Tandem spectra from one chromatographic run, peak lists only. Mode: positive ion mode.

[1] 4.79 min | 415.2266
mz | 97.0261 | 98.0739 | 107.0825 | 117.0698 | 125.0922 | 133.1116 | 145.0662 | 153.0504 | 215.1654 | 225.9357 | 227.1297 | 245.7660 | 261.1075 | 261.2223 | 263.1465 | 265.1324 | 270.1534 | 293.1703 | 303.1608 | 332.0914 | 360.2671 | 375.1473 | 387.0208 | 397.2284 | 398.2249 | 412.3164 | 413.2634 | 415.2309
RA | 15 | 15 | 20 | 19 | 20 | 15 | 20 | 21 | 15 | 22 | 30 | 17 | 32 | 16 | 17 | 15 | 15 | 21 | 16 | 19 | 15 | 16 | 20 | 37 | 17 | 17 | 30 | 100

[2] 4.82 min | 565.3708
mz | 111.0882 | 111.8467 | 147.0385 | 159.0723 | 223.1144 | 261.1129 | 285.1626 | 291.1155 | 292.0739 | 307.2045 | 309.2075 | 323.1464 | 338.1149 | 345.1922 | 369.4329 | 377.2358 | 379.1789 | 432.1548 | 443.1303 | 452.2054 | 471.0590 | 516.2058 | 547.3582 | 561.3839 | 563.2868 | 563.3419 | 563.3491 | 565.3675
RA | 30 | 30 | 30 | 30 | 36 | 28 | 36 | 30 | 27 | 42 | 27 | 35 | 35 | 51 | 28 | 38 | 28 | 36 | 28 | 37 | 42 | 28 | 30 | 31 | 46 | 93 | 46 | 100

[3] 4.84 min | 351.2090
mz | 89.0135 | 105.0695 | 110.0668 | 163.0710 | 180.0823 | 181.0049 | 192.1365 | 207.8280 | 237.1069 | 237.1621 | 266.1478 | 267.1163 | 274.1856 | 277.1233 | 286.1045 | 297.0888 | 297.1128 | 317.2132 | 321.1923 | 333.1950 | 333.3040 | 334.1985 | 349.1975
RA | 16 | 24 | 31 | 22 | 33 | 28 | 30 | 9 | 28 | 33 | 33 | 36 | 21 | 20 | 33 | 28 | 11 | 29 | 23 | 34 | 27 | 34 | 100

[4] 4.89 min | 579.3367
mz | 161.0616 | 223.1084 | 229.1451 | 247.0938 | 250.1920 | 261.1418 | 263.0655 | 272.6946 | 283.8734 | 293.1634 | 335.1305 | 337.1156 | 351.2162 | 355.7591 | 367.1869 | 391.1942 | 395.1725 | 437.2484 | 442.9669 | 490.2667 | 493.2680 | 537.2862 | 559.3767 | 563.3332 | 571.1310 | 577.2665 | 577.3234 | 577.3627
RA | 28 | 33 | 38 | 37 | 30 | 29 | 33 | 31 | 31 | 28 | 35 | 28 | 29 | 39 | 28 | 28 | 29 | 30 | 37 | 28 | 43 | 35 | 33 | 37 | 29 | 43 | 100 | 77

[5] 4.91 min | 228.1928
mz | 116.0470 | 125.0955 | 133.1001 | 135.0799 | 135.1146 | 143.1071 | 147.1182 | 150.9842 | 151.1187 | 163.1116 | 171.0297 | 175.1434 | 176.1536 | 181.0933 | 193.1607 | 195.1388 | 211.1413 | 211.1987
RA | 9 | 33 | 36 | 37 | 27 | 11 | 23 | 33 | 33 | 23 | 30 | 29 | 31 | 34 | 100 | 23 | 36 | 29

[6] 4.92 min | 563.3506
mz | 107.0846 | 125.0955 | 141.0526 | 147.0917 | 199.0451 | 205.0455 | 243.0930 | 245.1237 | 265.1389 | 284.1653 | 293.1396 | 309.1858 | 337.1047 | 354.1506 | 371.6705 | 379.2046 | 389.1343 | 420.2392 | 448.2514 | 456.1248 | 490.2448 | 491.3427 | 525.2834 | 527.2686 | 544.3542 | 561.2379 | 561.3344 | 563.3549
RA | 21 | 21 | 21 | 33 | 26 | 22 | 30 | 22 | 22 | 22 | 20 | 25 | 21 | 21 | 21 | 22 | 22 | 20 | 23 | 22 | 22 | 21 | 22 | 31 | 27 | 22 | 100 | 41

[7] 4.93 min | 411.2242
mz | 107.0536 | 120.0910 | 125.0939 | 151.0649 | 152.0622 | 175.9819 | 203.1120 | 213.0510 | 216.0714 | 219.0924 | 229.0698 | 251.2031 | 261.1193 | 262.1173 | 282.1256 | 284.0881 | 292.8705 | 309.2452 | 341.2357 | 375.2090 | 376.2661 | 377.2744 | 389.2795 | 391.2376 | 393.2282 | 395.2318 | 408.1642 | 409.2949
RA | 59 | 81 | 80 | 81 | 71 | 61 | 83 | 69 | 56 | 90 | 80 | 64 | 76 | 61 | 100 | 64 | 54 | 63 | 59 | 78 | 66 | 64 | 64 | 69 | 88 | 69 | 69 | 69

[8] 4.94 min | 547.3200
mz | 126.1373 | 161.1349 | 181.0531 | 217.0966 | 218.0625 | 265.0935 | 265.1518 | 275.8954 | 291.1223 | 291.1597 | 317.7202 | 319.1942 | 323.1464 | 351.1678 | 419.9454 | 435.2595 | 455.9122 | 505.1951 | 511.2959 | 512.0989 | 518.9998 | 526.9866 | 528.2772 | 528.5014 | 529.0186 | 529.2588 | 531.3834 | 533.2938
RA | 68 | 66 | 65 | 74 | 72 | 71 | 59 | 77 | 59 | 81 | 81 | 100 | 72 | 62 | 75 | 77 | 60 | 81 | 60 | 71 | 63 | 78 | 62 | 69 | 72 | 63 | 78 | 65

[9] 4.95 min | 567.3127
mz | 77.0372 | 97.0653 | 151.0722 | 193.1005 | 195.0776 | 203.0751 | 217.0819 | 219.1425 | 251.1148 | 295.1673 | 309.1857 | 311.1768 | 325.1624 | 337.1053 | 371.1450 | 387.1853 | 401.2133 | 508.3405 | 525.1984 | 549.3017 | 564.3284 | 564.3477 | 564.3566 | 565.1876 | 565.2977 | 565.3697 | 565.4336 | 565.7343
RA | 21 | 20 | 21 | 22 | 26 | 24 | 21 | 21 | 27 | 21 | 24 | 23 | 33 | 22 | 20 | 24 | 20 | 22 | 23 | 20 | 22 | 20 | 25 | 23 | 41 | 100 | 20 | 22

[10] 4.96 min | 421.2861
mz | 94.0265 | 114.0679 | 121.0286 | 121.1030 | 125.0621 | 153.0898 | 167.0832 | 190.0536 | 205.0483 | 216.9323 | 223.1114 | 227.1309 | 246.1374 | 251.1242 | 272.1230 | 347.0807 | 347.2513 | 349.2198 | 352.1270 | 361.1251 | 377.1237 | 387.2166 | 388.2081 | 402.2306 | 403.1972 | 419.1935 | 419.2749 | 421.2881
RA | 12 | 15 | 15 | 15 | 16 | 13 | 14 | 19 | 15 | 18 | 17 | 16 | 12 | 16 | 12 | 14 | 14 | 22 | 17 | 13 | 14 | 14 | 12 | 18 | 12 | 13 | 35 | 100

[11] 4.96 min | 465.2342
mz | 110.0668 | 123.0404 | 147.1254 | 170.1172 | 193.0870 | 221.1151 | 229.1602 | 237.0824 | 249.1160 | 259.1707 | 268.0930 | 271.2241 | 274.0669 | 275.1685 | 286.0472 | 299.7878 | 305.1706 | 309.2133 | 325.6629 | 349.1724 | 350.0795 | 350.1689 | 361.1402 | 445.1311 | 463.2133 | 463.2634 | 463.3032 | 463.3453
RA | 55 | 67 | 87 | 75 | 52 | 91 | 55 | 64 | 57 | 57 | 60 | 63 | 51 | 84 | 51 | 69 | 54 | 73 | 57 | 76 | 51 | 63 | 55 | 75 | 49 | 100 | 54 | 60

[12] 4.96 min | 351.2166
mz | 110.0355 | 123.0868 | 141.0904 | 143.0833 | 147.1182 | 159.9496 | 169.1218 | 175.1485 | 184.0677 | 230.1525 | 239.1555 | 254.1676 | 257.1847 | 258.1943 | 276.1599 | 292.1964 | 293.1684 | 294.1901 | 297.1436 | 299.1541 | 299.2402 | 331.1599 | 335.2216 | 349.1603 | 349.1971 | 349.2322 | 349.2852 | 351.2124
RA | 15 | 9 | 11 | 13 | 9 | 10 | 12 | 10 | 9 | 14 | 17 | 8 | 18 | 12 | 10 | 9 | 12 | 17 | 11 | 13 | 11 | 12 | 13 | 10 | 42 | 21 | 11 | 100

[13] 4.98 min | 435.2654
mz | 106.9054 | 163.1116 | 168.9665 | 188.0068 | 191.1500 | 206.0499 | 222.2323 | 234.1190 | 237.8123 | 265.1777 | 269.0814 | 269.1107 | 301.0954 | 308.0284 | 311.0679 | 317.1720 | 317.2095 | 364.9629 | 372.2462 | 380.1911 | 396.1107 | 405.4985 | 405.7350 | 421.2475 | 424.7392 | 425.2029 | 432.2872 | 433.2656
RA | 26 | 24 | 21 | 19 | 27 | 20 | 22 | 19 | 38 | 18 | 25 | 22 | 21 | 27 | 22 | 18 | 19 | 31 | 25 | 21 | 32 | 16 | 24 | 23 | 31 | 25 | 26 | 100

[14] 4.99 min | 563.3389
mz | 107.0536 | 129.0735 | 151.1114 | 189.1137 | 227.0529 | 235.1312 | 240.0829 | 255.0664 | 259.1386 | 294.1867 | 318.1709 | 321.1673 | 347.2290 | 349.2421 | 351.2163 | 363.2063 | 369.1154 | 402.6858 | 432.1631 | 441.2386 | 473.1088 | 484.0944 | 507.9680 | 514.9449 | 525.3444 | 526.2389 | 549.2923 | 561.3409
RA | 28 | 30 | 36 | 38 | 32 | 34 | 34 | 37 | 31 | 32 | 31 | 30 | 34 | 28 | 30 | 34 | 32 | 28 | 34 | 29 | 30 | 28 | 36 | 37 | 29 | 30 | 37 | 100

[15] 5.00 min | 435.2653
mz | 167.9357 | 185.0979 | 193.1198 | 233.0664 | 242.9501 | 251.1431 | 253.1531 | 275.1585 | 279.0582 | 282.1121 | 289.1321 | 291.1086 | 306.1448 | 334.2055 | 334.4130 | 335.1705 | 349.2122 | 357.3450 | 363.0034 | 365.1405 | 366.6949 | 367.1715 | 399.2500 | 416.1768 | 418.2542 | 420.2511 | 433.2550 | 435.2715
RA | 12 | 19 | 14 | 13 | 12 | 13 | 14 | 15 | 13 | 20 | 12 | 22 | 16 | 15 | 12 | 13 | 15 | 13 | 12 | 15 | 17 | 15 | 12 | 18 | 13 | 12 | 33 | 100

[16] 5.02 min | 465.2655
mz | 121.0986 | 123.0757 | 133.0977 | 149.0898 | 154.0863 | 205.1850 | 233.1150 | 241.1294 | 270.0976 | 277.1828 | 283.1259 | 288.1042 | 301.1781 | 327.1803 | 335.2069 | 347.1102 | 361.2422 | 365.1187 | 376.1694 | 402.1665 | 403.9167 | 411.3468 | 411.6819 | 413.2544 | 429.2471 | 463.2354 | 463.2675 | 463.2831
RA | 50 | 55 | 52 | 67 | 52 | 52 | 56 | 51 | 46 | 46 | 45 | 52 | 61 | 49 | 50 | 58 | 62 | 64 | 71 | 55 | 72 | 59 | 74 | 52 | 87 | 84 | 100 | 74

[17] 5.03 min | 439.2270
mz | 211.1146 | 217.1316 | 221.1505 | 223.1559 | 226.9479 | 243.1146 | 245.1360 | 249.1661 | 251.1651 | 254.1421 | 306.1726 | 308.1400 | 314.1469 | 319.3719 | 343.1648 | 344.1832 | 353.2108 | 383.2513 | 393.1924 | 405.2258 | 420.3490 | 422.2487 | 436.2713 | 437.2048 | 437.2449 | 437.2618 | 437.2768 | 439.2286
RA | 7 | 8 | 10 | 13 | 9 | 10 | 9 | 7 | 7 | 7 | 8 | 9 | 9 | 9 | 9 | 9 | 8 | 7 | 9 | 8 | 8 | 8 | 8 | 12 | 12 | 17 | 10 | 100

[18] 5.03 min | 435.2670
mz | 80.0445 | 105.0674 | 134.9087 | 161.0565 | 189.1300 | 193.0175 | 227.0558 | 229.1420 | 245.1398 | 253.1468 | 261.1385 | 263.1751 | 270.3168 | 275.1156 | 283.0891 | 319.1801 | 321.0209 | 344.6892 | 345.1846 | 362.2378 | 366.3710 | 381.2628 | 401.2689 | 415.2515 | 417.2615 | 419.2439 | 433.2569 | 435.2684
RA | 12 | 10 | 8 | 12 | 13 | 9 | 14 | 7 | 10 | 10 | 8 | 7 | 9 | 9 | 9 | 13 | 11 | 10 | 8 | 8 | 12 | 10 | 7 | 8 | 15 | 10 | 72 | 100

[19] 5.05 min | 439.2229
mz | 98.0738 | 109.0626 | 111.0818 | 115.9547 | 131.0916 | 137.1302 | 157.1028 | 167.1114 | 198.1082 | 221.1476 | 235.1342 | 260.1488 | 281.1735 | 287.1422 | 295.2287 | 330.1717 | 334.2081 | 339.2054 | 347.1992 | 370.3094 | 378.1640 | 381.0958 | 397.1174 | 405.2259 | 413.1209 | 417.2372 | 437.1994 | 437.2543
RA | 28 | 30 | 26 | 22 | 27 | 22 | 29 | 30 | 25 | 28 | 22 | 27 | 22 | 23 | 30 | 27 | 22 | 28 | 29 | 26 | 29 | 25 | 23 | 22 | 23 | 25 | 45 | 100

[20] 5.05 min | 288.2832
mz | 121.9192 | 175.7997 | 183.0780 | 187.0636 | 205.2364 | 212.0643 | 220.0065 | 229.1903 | 248.9432 | 252.0966 | 253.1817 | 258.0663 | 262.0979 | 267.0739 | 269.1662 | 283.1059 | 286.1447
RA | 63 | 100 | 45 | 66 | 7 | 60 | 70 | 27 | 58 | 41 | 63 | 29 | 16 | 52 | 56 | 44 | 67

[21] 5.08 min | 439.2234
mz | 123.0404 | 136.8576 | 139.1161 | 170.0679 | 191.1473 | 205.1594 | 209.0837 | 219.0923 | 227.1279 | 249.1568 | 252.0871 | 265.1583 | 279.1281 | 279.2977 | 300.1877 | 314.1082 | 329.2177 | 335.2107 | 373.1261 | 378.2570 | 397.2999 | 420.1615 | 421.2924 | 423.2719 | 436.2785 | 437.2007 | 437.2434 | 439.2275
RA | 16 | 22 | 13 | 16 | 13 | 11 | 17 | 11 | 15 | 12 | 12 | 16 | 14 | 11 | 16 | 17 | 15 | 15 | 13 | 13 | 14 | 14 | 14 | 13 | 25 | 12 | 14 | 100

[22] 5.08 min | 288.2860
mz | 106.0920 | 169.1192 | 174.0229 | 181.0879 | 185.1711 | 197.0283 | 217.1112 | 243.0992 | 244.1305 | 286.1448 | 286.2222 | 288.2874
RA | 29 | 19 | 17 | 25 | 19 | 20 | 24 | 20 | 20 | 15 | 16 | 100

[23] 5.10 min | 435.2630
mz | 125.0599 | 181.0745 | 184.0731 | 185.0845 | 189.0234 | 195.0637 | 197.1094 | 227.1249 | 228.1369 | 261.1482 | 306.9395 | 313.2194 | 333.1902 | 335.1837 | 341.2357 | 342.7780 | 351.1790 | 366.8628 | 379.2137 | 395.9246 | 397.2656 | 399.2377 | 400.2491 | 415.1990 | 415.2610 | 417.2667 | 420.2676 | 433.2555
RA | 43 | 45 | 42 | 46 | 64 | 45 | 57 | 85 | 46 | 65 | 62 | 61 | 61 | 85 | 60 | 50 | 70 | 54 | 47 | 45 | 49 | 43 | 48 | 46 | 50 | 49 | 53 | 100

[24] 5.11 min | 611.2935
mz | 152.9913 | 164.0917 | 194.9997 | 195.1082 | 209.1384 | 241.1419 | 297.1779 | 311.1065 | 331.1164 | 338.0957 | 341.2063 | 342.7485 | 373.1838 | 391.7377 | 394.2392 | 413.4286 | 423.2556 | 455.2239 | 477.8046 | 495.7201 | 547.2091 | 550.6879 | 590.3159 | 590.3497 | 595.3489 | 601.2027 | 608.3717 | 609.3251
RA | 29 | 32 | 30 | 31 | 37 | 26 | 28 | 26 | 25 | 37 | 27 | 28 | 26 | 30 | 32 | 26 | 37 | 26 | 37 | 43 | 39 | 28 | 29 | 28 | 27 | 28 | 30 | 100

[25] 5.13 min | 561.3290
mz | 161.1020 | 171.1051 | 213.1112 | 217.0936 | 227.1279 | 316.1646 | 321.1617 | 337.1062 | 337.1375 | 338.1249 | 339.1028 | 347.1831 | 347.2216 | 361.2196 | 363.1780 | 367.2135 | 371.1398 | 405.2059 | 422.2611 | 441.2134 | 478.6924 | 543.2696 | 547.3488 | 547.3813 | 553.2176 | 558.2652 | 559.3253 | 559.7499
RA | 74 | 67 | 80 | 94 | 93 | 81 | 91 | 66 | 67 | 71 | 87 | 67 | 71 | 67 | 73 | 67 | 100 | 76 | 74 | 74 | 69 | 69 | 71 | 73 | 69 | 67 | 74 | 77

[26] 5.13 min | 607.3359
mz | 153.0479 | 227.1339 | 249.1505 | 275.1271 | 281.0735 | 308.2065 | 323.1535 | 347.2317 | 349.1714 | 351.1842 | 361.2045 | 373.1799 | 414.1573 | 414.1897 | 415.2597 | 417.1885 | 443.0214 | 475.2628 | 485.7950 | 537.3046 | 545.2507 | 549.2646 | 589.3427 | 604.5306 | 604.7998 | 605.2484 | 605.3256 | 605.3860
RA | 72 | 60 | 57 | 67 | 54 | 57 | 57 | 71 | 64 | 71 | 58 | 61 | 100 | 60 | 67 | 61 | 58 | 67 | 60 | 67 | 64 | 57 | 94 | 62 | 68 | 67 | 85 | 65

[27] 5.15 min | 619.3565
mz | 114.8728 | 123.0779 | 149.0558 | 151.0673 | 171.0920 | 173.0999 | 228.1311 | 233.1515 | 239.0908 | 321.1101 | 321.1993 | 337.0936 | 355.1887 | 361.2044 | 369.1039 | 378.1950 | 382.2195 | 413.2264 | 416.4408 | 419.2318 | 439.0712 | 446.2865 | 470.1305 | 475.3017 | 518.2788 | 547.3207 | 617.3384 | 617.3840
RA | 90 | 77 | 67 | 64 | 72 | 98 | 62 | 75 | 62 | 82 | 64 | 67 | 77 | 82 | 66 | 69 | 79 | 75 | 87 | 69 | 66 | 66 | 87 | 74 | 72 | 75 | 69 | 100

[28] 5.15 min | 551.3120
mz | 123.0404 | 123.1198 | 137.0579 | 157.0653 | 163.1115 | 233.1211 | 241.0460 | 249.1442 | 251.1210 | 259.1161 | 276.1201 | 282.9686 | 325.1602 | 327.1840 | 333.1621 | 335.1924 | 337.0972 | 374.2071 | 396.1185 | 451.2694 | 473.7972 | 535.3698 | 548.2553 | 549.1009 | 549.2484 | 549.2993 | 549.3720 | 551.3170
RA | 22 | 22 | 26 | 29 | 28 | 23 | 30 | 24 | 23 | 24 | 24 | 26 | 22 | 29 | 29 | 24 | 23 | 27 | 28 | 28 | 31 | 24 | 25 | 25 | 36 | 90 | 100 | 98

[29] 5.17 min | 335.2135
mz | 125.0933 | 143.0690 | 165.0850 | 173.1183 | 177.1165 | 181.1602 | 183.0996 | 185.1576 | 218.1624 | 236.9047 | 253.1501 | 272.9214 | 277.1166 | 283.1931 | 283.2701 | 283.3337 | 293.2146 | 306.8383 | 315.2063 | 317.1386 | 318.2206 | 319.1871 | 331.2722 | 332.9007 | 333.2031 | 333.2313 | 335.2170
RA | 12 | 10 | 10 | 12 | 13 | 9 | 11 | 8 | 15 | 8 | 18 | 9 | 17 | 10 | 4 | 6 | 16 | 5 | 16 | 13 | 14 | 11 | 7 | 8 | 12 | 15 | 100

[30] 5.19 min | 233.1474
mz | 79.9627 | 109.0710 | 145.1023 | 188.1134 | 193.0454 | 202.1036 | 207.1687 | 210.0521 | 212.0153 | 213.1093 | 223.1265 | 224.0997 | 231.0868 | 231.1494
RA | 46 | 34 | 49 | 33 | 48 | 58 | 52 | 23 | 60 | 24 | 47 | 51 | 39 | 100

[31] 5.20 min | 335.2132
mz | 147.1159 | 148.0807 | 150.8132 | 151.0748 | 157.0082 | 167.1425 | 185.2201 | 201.1766 | 211.1294 | 223.1176 | 226.9692 | 227.8186 | 233.1548 | 234.1284 | 245.9597 | 258.0667 | 259.2094 | 263.1271 | 268.2661 | 278.0720 | 289.1393 | 297.0925 | 301.2270 | 307.1455 | 319.1874 | 325.7890 | 333.1836 | 333.2047
RA | 46 | 72 | 50 | 68 | 68 | 53 | 84 | 53 | 53 | 44 | 47 | 49 | 44 | 62 | 49 | 41 | 65 | 59 | 62 | 76 | 72 | 65 | 49 | 68 | 46 | 79 | 57 | 100

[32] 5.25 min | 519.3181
mz | 98.9827 | 128.0761 | 171.0376 | 193.1173 | 261.1034 | 294.9282 | 333.1588 | 339.2278 | 341.2323 | 350.2400 | 355.1665 | 359.1688 | 363.2162 | 401.2774 | 404.2493 | 413.1861 | 430.1962 | 435.2058 | 451.2455 | 455.3347 | 480.4669 | 498.4851 | 499.2275 | 500.6739 | 501.3421 | 517.3154 | 517.4053 | 519.3229
RA | 27 | 27 | 24 | 29 | 26 | 38 | 27 | 28 | 32 | 26 | 36 | 32 | 28 | 32 | 30 | 27 | 32 | 32 | 30 | 31 | 60 | 28 | 27 | 28 | 32 | 69 | 25 | 100

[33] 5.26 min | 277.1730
mz | 97.1006 | 107.0826 | 119.0921 | 130.0796 | 132.0574 | 141.0692 | 145.1022 | 146.1037 | 156.9832 | 161.1350 | 163.1091 | 173.0085 | 179.1008 | 211.0570 | 217.1847 | 219.1426 | 221.0057 | 221.1182 | 233.0849 | 246.1095 | 255.1143 | 256.0625 | 258.1817 | 259.1548 | 260.1298 | 261.1066 | 267.1522 | 275.1222
RA | 78 | 60 | 100 | 67 | 89 | 62 | 60 | 67 | 93 | 69 | 75 | 55 | 55 | 64 | 64 | 65 | 67 | 80 | 64 | 100 | 73 | 64 | 55 | 55 | 67 | 84 | 69 | 80

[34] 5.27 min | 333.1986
mz | 121.9940 | 149.0617 | 166.0840 | 181.9891 | 185.0629 | 212.1080 | 215.1304 | 219.1013 | 229.0459 | 233.1244 | 249.1099 | 285.1459 | 287.0919 | 290.1418 | 295.2359 | 303.2233 | 305.0943 | 307.3199 | 312.6709 | 315.1217 | 316.1790 | 316.2569 | 317.2239 | 325.1713 | 330.2371 | 331.1166 | 331.1909 | 333.2026
RA | 20 | 46 | 40 | 13 | 22 | 37 | 27 | 24 | 21 | 33 | 30 | 24 | 17 | 23 | 16 | 20 | 34 | 25 | 28 | 18 | 24 | 31 | 28 | 51 | 28 | 40 | 100 | 96

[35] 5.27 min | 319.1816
mz | 125.0577 | 142.0211 | 175.0407 | 188.1133 | 189.1713 | 193.0481 | 210.0347 | 217.1143 | 217.2756 | 219.1927 | 222.1078 | 225.0929 | 229.1543 | 245.1456 | 287.7870 | 288.1146 | 298.2083 | 302.2295 | 313.1462 | 317.1708 | 317.2069
RA | 64 | 47 | 96 | 72 | 85 | 79 | 66 | 51 | 77 | 64 | 66 | 70 | 51 | 68 | 74 | 83 | 72 | 68 | 43 | 72 | 100

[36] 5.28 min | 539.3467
mz | 125.0600 | 134.0368 | 143.1143 | 195.0944 | 203.1462 | 209.1587 | 236.1304 | 246.1251 | 257.0540 | 290.9765 | 331.1999 | 344.1577 | 351.1829 | 387.2678 | 424.0957 | 426.1887 | 437.2510 | 449.6866 | 453.3110 | 455.1478 | 480.4805 | 489.3464 | 503.3048 | 505.3520 | 507.4814 | 509.4812 | 516.5001 | 537.4019
RA | 62 | 54 | 50 | 55 | 62 | 76 | 62 | 59 | 57 | 54 | 55 | 51 | 51 | 60 | 78 | 55 | 56 | 57 | 63 | 56 | 65 | 55 | 59 | 54 | 100 | 51 | 52 | 66

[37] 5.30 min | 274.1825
mz | 105.0695 | 109.1042 | 158.9695 | 159.9673 | 160.0730 | 176.9735 | 191.1446 | 198.9637 | 201.1624 | 203.1859 | 211.9978 | 221.1862 | 239.2049 | 241.1914 | 252.8653 | 257.2498 | 270.1044 | 272.1314
RA | 89 | 77 | 89 | 58 | 94 | 74 | 91 | 87 | 43 | 70 | 91 | 89 | 75 | 70 | 53 | 91 | 36 | 100

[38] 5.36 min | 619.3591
mz | 153.0874 | 171.1182 | 191.1034 | 191.1501 | 209.0809 | 227.1282 | 281.1570 | 293.1397 | 335.1817 | 337.1173 | 349.1848 | 415.2258 | 435.2679 | 461.7660 | 487.2572 | 499.2762 | 501.3197 | 556.7957 | 562.7101 | 563.8202 | 583.3377 | 598.2346 | 605.9608 | 606.3234 | 609.2725 | 616.3449 | 617.2966 | 617.3555
RA | 53 | 44 | 45 | 65 | 42 | 45 | 46 | 42 | 42 | 64 | 46 | 73 | 51 | 49 | 43 | 48 | 44 | 48 | 58 | 55 | 70 | 45 | 43 | 48 | 45 | 43 | 47 | 100

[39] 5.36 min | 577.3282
mz | 135.1123 | 139.0810 | 193.1227 | 199.1518 | 293.1125 | 319.1624 | 337.1048 | 379.1868 | 387.2090 | 407.2520 | 417.2620 | 419.2443 | 420.7331 | 435.2347 | 447.2966 | 468.2210 | 478.3183 | 505.2669 | 521.3232 | 527.3629 | 543.3220 | 557.2977 | 559.8055 | 561.3392 | 561.3889 | 574.3054 | 575.3141 | 577.3320
RA | 20 | 20 | 21 | 19 | 18 | 19 | 20 | 20 | 35 | 21 | 19 | 39 | 18 | 26 | 23 | 22 | 21 | 18 | 19 | 18 | 18 | 25 | 25 | 26 | 22 | 25 | 51 | 100

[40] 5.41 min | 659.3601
mz | 137.0975 | 171.0999 | 227.0979 | 227.1249 | 245.0924 | 265.1453 | 288.9122 | 347.2253 | 353.1772 | 361.1212 | 393.2715 | 417.2210 | 431.2656 | 439.3257 | 461.2654 | 469.2420 | 490.2534 | 517.2825 | 527.3625 | 548.1918 | 550.6738 | 602.7066 | 615.3249 | 628.6577 | 643.4050 | 656.3474 | 657.3189 | 657.3544
RA | 69 | 87 | 75 | 55 | 61 | 94 | 61 | 79 | 69 | 72 | 58 | 63 | 55 | 64 | 57 | 58 | 63 | 60 | 58 | 55 | 57 | 100 | 64 | 60 | 61 | 55 | 69 | 98

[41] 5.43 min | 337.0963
mz | 101.9812 | 119.9144 | 151.1136 | 155.1852 | 160.9908 | 186.7888 | 188.1459 | 211.0742 | 221.1505 | 222.1461 | 222.9092 | 223.0697 | 223.1618 | 245.0581 | 266.1379 | 273.2272 | 273.3062 | 279.1546 | 279.9133 | 294.8697 | 319.2056 | 321.2456 | 321.3205 | 322.3203 | 334.1692 | 335.1756 | 335.2165
RA | 36 | 38 | 29 | 26 | 33 | 30 | 37 | 37 | 20 | 31 | 35 | 31 | 25 | 33 | 41 | 23 | 29 | 25 | 21 | 37 | 28 | 34 | 34 | 33 | 34 | 34 | 100

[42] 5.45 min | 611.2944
mz | 109.1042 | 143.0881 | 199.0564 | 223.1353 | 229.0910 | 233.0788 | 259.1195 | 288.8380 | 329.0446 | 338.3045 | 339.0407 | 373.2301 | 384.1952 | 408.9247 | 413.2103 | 436.2776 | 437.2551 | 444.0402 | 469.2466 | 535.2907 | 556.5468 | 569.5770 | 570.1994 | 576.3995 | 598.5803 | 609.2788 | 609.3364 | 611.3022
RA | 9 | 8 | 7 | 10 | 9 | 8 | 9 | 8 | 11 | 8 | 8 | 11 | 7 | 11 | 10 | 9 | 10 | 9 | 11 | 8 | 11 | 10 | 8 | 9 | 11 | 8 | 8 | 100

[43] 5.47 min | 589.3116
mz | 121.0659 | 165.1236 | 175.0934 | 213.1138 | 215.1189 | 227.1257 | 265.1715 | 338.1181 | 383.2034 | 384.2051 | 396.2063 | 397.2066 | 397.2357 | 401.2173 | 402.2135 | 415.2279 | 479.1897 | 503.7562 | 535.3555 | 553.2982 | 553.3809 | 554.3017 | 558.3140 | 558.7233 | 571.3138 | 572.3132 | 573.3080 | 589.3101
RA | 17 | 26 | 17 | 48 | 21 | 48 | 17 | 18 | 27 | 19 | 17 | 40 | 53 | 100 | 49 | 20 | 16 | 17 | 23 | 77 | 24 | 41 | 18 | 19 | 34 | 34 | 27 | 24

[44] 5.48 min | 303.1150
mz | 83.9335 | 122.0622 | 141.0905 | 146.1038 | 149.1848 | 161.9902 | 185.1388 | 195.1000 | 197.9628 | 200.9791 | 203.0981 | 213.9935 | 224.9796 | 227.0892 | 232.1470 | 238.1227 | 260.9267 | 269.1797 | 290.0912 | 301.0992
RA | 62 | 28 | 65 | 63 | 15 | 10 | 78 | 87 | 95 | 52 | 55 | 50 | 70 | 67 | 48 | 100 | 23 | 55 | 38 | 52

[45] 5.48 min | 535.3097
mz | 171.1053 | 180.0059 | 191.1200 | 192.1008 | 206.1387 | 243.2112 | 289.1800 | 291.9756 | 317.2099 | 334.1442 | 335.1690 | 378.1878 | 383.0883 | 397.2097 | 417.9130 | 427.7724 | 463.3502 | 470.3254 | 476.9224 | 485.0940 | 485.8044 | 502.0199 | 515.2608 | 517.2742 | 520.3479 | 533.2051 | 533.3085 | 533.3754
RA | 25 | 29 | 28 | 29 | 29 | 28 | 27 | 30 | 27 | 31 | 26 | 27 | 27 | 27 | 27 | 26 | 26 | 28 | 31 | 29 | 32 | 27 | 29 | 36 | 34 | 25 | 100 | 71

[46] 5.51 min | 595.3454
mz | 187.1510 | 194.1254 | 202.0838 | 227.1582 | 237.0765 | 249.1391 | 249.1885 | 251.1561 | 257.1594 | 302.0393 | 308.6893 | 311.1245 | 357.1838 | 373.2111 | 388.2517 | 447.2758 | 458.2871 | 477.2267 | 497.2773 | 516.4958 | 523.0073 | 553.3354 | 557.2469 | 588.3114 | 593.2961 | 593.3356 | 593.3826 | 595.3542
RA | 28 | 34 | 33 | 26 | 24 | 26 | 26 | 24 | 26 | 42 | 31 | 28 | 31 | 25 | 26 | 25 | 30 | 32 | 28 | 34 | 31 | 35 | 26 | 37 | 28 | 55 | 57 | 100

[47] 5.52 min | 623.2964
mz | 119.0812 | 151.0308 | 201.1596 | 202.9760 | 214.1274 | 233.0758 | 235.0520 | 235.0795 | 237.0918 | 243.0342 | 247.9364 | 259.1997 | 279.0586 | 335.2146 | 375.2517 | 418.6660 | 434.2306 | 435.2036 | 452.7689 | 461.3386 | 467.1236 | 526.1937 | 537.2959 | 620.3340 | 621.2800 | 621.3396 | 621.4005 | 623.3053
RA | 44 | 30 | 45 | 40 | 31 | 33 | 30 | 36 | 33 | 38 | 35 | 32 | 35 | 32 | 39 | 31 | 33 | 35 | 29 | 30 | 32 | 33 | 33 | 44 | 33 | 61 | 75 | 100

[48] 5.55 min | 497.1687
mz | 99.0579 | 146.0700 | 177.0529 | 201.1284 | 205.1282 | 211.1640 | 215.0895 | 215.1274 | 253.1090 | 254.1169 | 274.2812 | 279.1548 | 329.1853 | 335.1306 | 341.2431 | 375.1782 | 378.9503 | 433.2438 | 455.0966 | 459.3227 | 470.2559 | 476.3266 | 480.2791 | 481.3046 | 494.2412 | 495.2332 | 495.2654 | 495.3263
RA | 100 | 54 | 45 | 52 | 54 | 59 | 46 | 37 | 47 | 40 | 53 | 40 | 48 | 66 | 42 | 35 | 53 | 51 | 45 | 46 | 49 | 66 | 42 | 41 | 54 | 60 | 45 | 58

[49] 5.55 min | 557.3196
mz | 165.0237 | 173.0948 | 177.0927 | 181.1281 | 192.1172 | 200.1164 | 215.1099 | 219.1572 | 271.8769 | 293.2146 | 295.9578 | 312.9207 | 323.1930 | 353.1774 | 355.2243 | 359.2591 | 399.1907 | 399.2281 | 401.2068 | 415.2274 | 463.2469 | 467.3123 | 475.3150 | 503.3091 | 537.3417 | 555.2466 | 555.3198 | 555.3472
RA | 51 | 47 | 57 | 64 | 44 | 52 | 54 | 47 | 49 | 47 | 43 | 47 | 46 | 49 | 47 | 52 | 45 | 54 | 51 | 47 | 48 | 46 | 45 | 56 | 59 | 100 | 59 | 46

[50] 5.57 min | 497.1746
mz | 99.0817 | 133.1070 | 156.0916 | 191.1281 | 211.1292 | 233.0756 | 237.0977 | 248.1745 | 291.1936 | 313.2729 | 316.1930 | 325.0850 | 340.1593 | 356.1873 | 359.1761 | 361.1554 | 383.1191 | 391.2219 | 405.2260 | 407.2278 | 462.2664 | 467.3298 | 479.2894 | 481.3439 | 485.0584 | 494.3031 | 495.3347 | 497.1725
RA | 29 | 29 | 47 | 30 | 35 | 33 | 33 | 26 | 38 | 35 | 28 | 35 | 38 | 31 | 27 | 28 | 32 | 44 | 33 | 34 | 30 | 30 | 41 | 26 | 31 | 31 | 38 | 100

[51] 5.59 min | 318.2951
mz | 91.0531 | 105.0369 | 109.0626 | 109.1021 | 112.9821 | 149.0923 | 155.1109 | 175.1486 | 179.1380 | 183.8086 | 215.0545 | 215.0924 | 219.0659 | 225.9866 | 237.0028 | 240.0860 | 256.2631 | 270.1534 | 275.1587 | 281.1870 | 282.2740 | 282.3263 | 284.3297 | 286.1348 | 299.1645 | 300.2892 | 316.3159 | 318.2988
RA | 17 | 16 | 17 | 22 | 18 | 13 | 17 | 17 | 17 | 17 | 16 | 17 | 14 | 17 | 18 | 19 | 19 | 18 | 15 | 14 | 22 | 14 | 18 | 15 | 15 | 46 | 21 | 100

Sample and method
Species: Homo sapiens
Mass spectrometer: maXis
Study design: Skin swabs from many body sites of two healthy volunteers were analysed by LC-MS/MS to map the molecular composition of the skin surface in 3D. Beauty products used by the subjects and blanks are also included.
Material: skin swab
Dataset: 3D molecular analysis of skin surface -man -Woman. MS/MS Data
